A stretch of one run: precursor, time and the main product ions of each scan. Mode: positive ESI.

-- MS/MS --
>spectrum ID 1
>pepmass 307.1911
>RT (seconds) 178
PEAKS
110.0621 | 38
133.0861 | 100
139.0492 | 56
166.0893 | 69
221.1398 | 54
232.1317 | 55
265.1596 | 38
291.1456 | 59
296.1857 | 70
296.6845 | 37

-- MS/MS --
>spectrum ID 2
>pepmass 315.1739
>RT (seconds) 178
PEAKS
147.0170 | 32
149.0582 | 100
177.1077 | 40
189.0406 | 81
237.1122 | 31
249.1274 | 32
279.1587 | 33
296.6822 | 31
307.1802 | 49
307.6701 | 45

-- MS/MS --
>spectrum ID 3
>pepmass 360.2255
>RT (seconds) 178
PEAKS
133.0852 | 53
163.0751 | 28
177.1137 | 22
241.1349 | 21
263.1495 | 23
349.1833 | 100
349.6868 | 36
350.1843 | 19
357.1646 | 18
357.6678 | 43

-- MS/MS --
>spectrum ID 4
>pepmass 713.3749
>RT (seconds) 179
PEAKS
100.0800 | 86
110.0714 | 76
129.1042 | 90
294.0579 | 100
342.2190 | 79
357.1659 | 79
379.1768 | 93
506.1567 | 83
593.9874 | 79
710.3803 | 83

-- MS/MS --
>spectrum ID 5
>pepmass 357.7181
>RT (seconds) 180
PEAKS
133.0857 | 10
230.1136 | 8
252.1261 | 9
338.1931 | 30
338.6955 | 13
346.7056 | 12
347.2079 | 9
349.1851 | 100
349.6862 | 28
350.1886 | 13

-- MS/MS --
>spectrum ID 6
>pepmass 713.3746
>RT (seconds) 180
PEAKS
167.0785 | 62
257.1070 | 72
308.2267 | 72
309.1838 | 67
538.6758 | 64
646.6674 | 72
672.6574 | 72
675.3745 | 69
681.3325 | 77
711.3426 | 100

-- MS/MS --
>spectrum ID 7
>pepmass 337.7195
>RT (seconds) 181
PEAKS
133.0851 | 20
177.1122 | 12
188.1026 | 10
241.1370 | 10
318.1952 | 26
318.6969 | 13
326.7094 | 9
329.1872 | 100
329.6893 | 28
330.1896 | 9

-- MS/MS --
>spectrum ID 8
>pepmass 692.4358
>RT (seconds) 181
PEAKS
133.0860 | 20
155.0709 | 7
177.1108 | 8
305.1588 | 7
481.2634 | 6
525.2832 | 6
631.3547 | 5
675.3807 | 100
676.3834 | 26
677.3858 | 6

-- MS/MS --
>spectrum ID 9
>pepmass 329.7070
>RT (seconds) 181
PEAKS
133.0855 | 62
144.0757 | 34
166.0900 | 84
177.1116 | 46
188.1035 | 89
210.1172 | 100
232.1294 | 48
254.1410 | 24
318.6982 | 41
319.1967 | 45

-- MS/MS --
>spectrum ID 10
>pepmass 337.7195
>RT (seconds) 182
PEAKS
133.0857 | 12
177.1123 | 8
188.1033 | 8
210.1158 | 9
232.1302 | 9
318.1957 | 24
318.6964 | 17
329.1877 | 100
329.6889 | 31
330.1886 | 7

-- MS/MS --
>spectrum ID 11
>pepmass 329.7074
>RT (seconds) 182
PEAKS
133.0857 | 80
144.0765 | 59
166.0890 | 60
177.1123 | 63
188.1026 | 100
210.1158 | 91
232.1305 | 59
311.1260 | 24
318.6962 | 65
319.1971 | 32

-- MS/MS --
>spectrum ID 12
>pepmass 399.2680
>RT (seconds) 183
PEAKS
133.0855 | 32
263.1463 | 18
382.2178 | 80
382.7217 | 25
390.7328 | 89
391.2321 | 52
391.7306 | 16
393.2118 | 100
393.7108 | 51
397.6582 | 15

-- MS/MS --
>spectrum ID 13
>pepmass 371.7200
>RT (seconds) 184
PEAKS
133.0862 | 26
208.1003 | 25
230.1124 | 30
252.1262 | 61
274.1407 | 31
305.1570 | 17
318.1647 | 17
360.2067 | 44
360.7082 | 100
361.2093 | 30

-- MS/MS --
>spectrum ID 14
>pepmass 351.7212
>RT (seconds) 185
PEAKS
133.0858 | 73
144.0769 | 47
166.0895 | 70
177.1123 | 47
188.1030 | 91
210.1169 | 47
232.1295 | 63
254.1427 | 33
340.7106 | 100
341.2115 | 35

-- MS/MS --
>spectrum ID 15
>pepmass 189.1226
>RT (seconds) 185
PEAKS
97.1012 | 22
98.1062 | 4
101.0970 | 4
107.0861 | 14
125.0958 | 100
126.0980 | 12
135.0783 | 6
143.1068 | 4
153.0886 | 12
171.1027 | 50

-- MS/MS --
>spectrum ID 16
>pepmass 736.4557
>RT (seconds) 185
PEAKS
133.0834 | 9
177.1143 | 9
199.1013 | 11
437.2364 | 12
546.2144 | 14
547.1756 | 8
679.3984 | 8
719.4070 | 100
720.4095 | 35
721.4183 | 8

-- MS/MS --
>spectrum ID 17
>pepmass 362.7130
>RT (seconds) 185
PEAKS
133.0843 | 29
144.0782 | 12
166.0915 | 13
188.1028 | 21
351.2002 | 30
351.7025 | 100
352.2043 | 36
352.7050 | 17
360.2043 | 16
361.1755 | 11

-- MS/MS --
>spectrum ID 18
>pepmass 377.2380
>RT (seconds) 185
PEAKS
97.1006 | 8
125.0950 | 20
133.0842 | 12
171.1016 | 99
172.1061 | 12
189.1131 | 100
190.1162 | 11
241.1335 | 9
248.1385 | 16
252.1233 | 9

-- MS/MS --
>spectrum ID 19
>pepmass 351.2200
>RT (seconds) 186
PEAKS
133.0855 | 51
166.0889 | 25
177.1119 | 56
188.1025 | 23
210.1156 | 20
221.1375 | 30
232.1289 | 20
243.1500 | 19
340.2096 | 100
340.7105 | 51

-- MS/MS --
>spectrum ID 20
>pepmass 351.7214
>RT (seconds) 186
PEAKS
133.0854 | 65
144.0762 | 50
166.0896 | 51
177.1110 | 32
188.1027 | 79
210.1161 | 54
232.1299 | 40
254.1412 | 27
340.7123 | 100
341.2066 | 40

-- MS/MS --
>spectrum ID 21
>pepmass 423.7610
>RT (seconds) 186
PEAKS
129.0546 | 10
133.0837 | 15
331.1752 | 10
404.2323 | 19
412.7475 | 43
413.2476 | 44
413.7500 | 15
415.2234 | 100
415.7248 | 41
421.2620 | 17

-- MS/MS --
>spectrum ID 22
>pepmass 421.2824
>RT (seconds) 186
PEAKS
133.0854 | 14
177.1096 | 11
404.2337 | 33
404.7338 | 11
405.2367 | 13
412.7449 | 100
413.2474 | 36
413.7486 | 15
415.2239 | 91
415.7277 | 21

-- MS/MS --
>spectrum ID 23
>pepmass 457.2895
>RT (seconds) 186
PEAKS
133.0852 | 100
177.1127 | 75
239.1525 | 35
243.1205 | 33
272.1556 | 38
287.1494 | 37
303.0896 | 33
360.2067 | 30
435.2501 | 54
455.1784 | 29

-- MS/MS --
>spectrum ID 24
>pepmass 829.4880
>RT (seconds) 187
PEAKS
107.0493 | 78
133.0886 | 78
139.0407 | 78
153.0612 | 78
167.0838 | 81
520.8032 | 78
582.8429 | 84
685.1266 | 100
772.3447 | 91
826.5037 | 78

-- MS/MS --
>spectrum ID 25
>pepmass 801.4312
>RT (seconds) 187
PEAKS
110.0716 | 73
201.1265 | 52
227.0904 | 48
454.2062 | 50
498.2532 | 100
499.7815 | 56
501.2397 | 48
601.4788 | 48
766.3564 | 54
780.6165 | 52

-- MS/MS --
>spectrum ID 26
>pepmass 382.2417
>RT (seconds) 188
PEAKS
133.0861 | 36
177.1122 | 17
197.1093 | 12
219.1226 | 18
241.1358 | 29
263.1497 | 23
285.1619 | 18
371.2351 | 12
373.2139 | 100
373.7152 | 34

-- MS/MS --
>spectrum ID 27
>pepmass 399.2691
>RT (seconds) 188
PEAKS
133.0858 | 10
252.1255 | 11
274.1389 | 6
382.2192 | 59
382.7191 | 22
390.7326 | 59
391.2340 | 27
391.7320 | 5
393.2113 | 100
393.7135 | 41

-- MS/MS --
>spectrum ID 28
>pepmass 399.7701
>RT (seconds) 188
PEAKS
133.0853 | 12
274.1405 | 8
382.2206 | 47
382.7208 | 14
383.2224 | 7
390.7328 | 50
391.2319 | 16
391.7334 | 7
393.2108 | 100
393.7135 | 35

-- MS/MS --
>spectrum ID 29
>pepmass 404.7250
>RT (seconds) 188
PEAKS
208.0991 | 11
274.1393 | 12
349.1819 | 16
393.2113 | 100
393.7134 | 70
394.2148 | 42
394.7136 | 17
401.7205 | 22
402.2238 | 14
402.7164 | 19

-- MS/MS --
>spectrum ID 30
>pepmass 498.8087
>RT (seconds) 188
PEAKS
133.0859 | 24
317.1710 | 14
337.1069 | 15
476.2399 | 17
479.2803 | 17
487.7926 | 55
488.2935 | 27
490.2682 | 100
490.7708 | 46
496.8057 | 14

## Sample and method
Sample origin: Homo sapiens
Acquired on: maXis
Material: skin swab
Data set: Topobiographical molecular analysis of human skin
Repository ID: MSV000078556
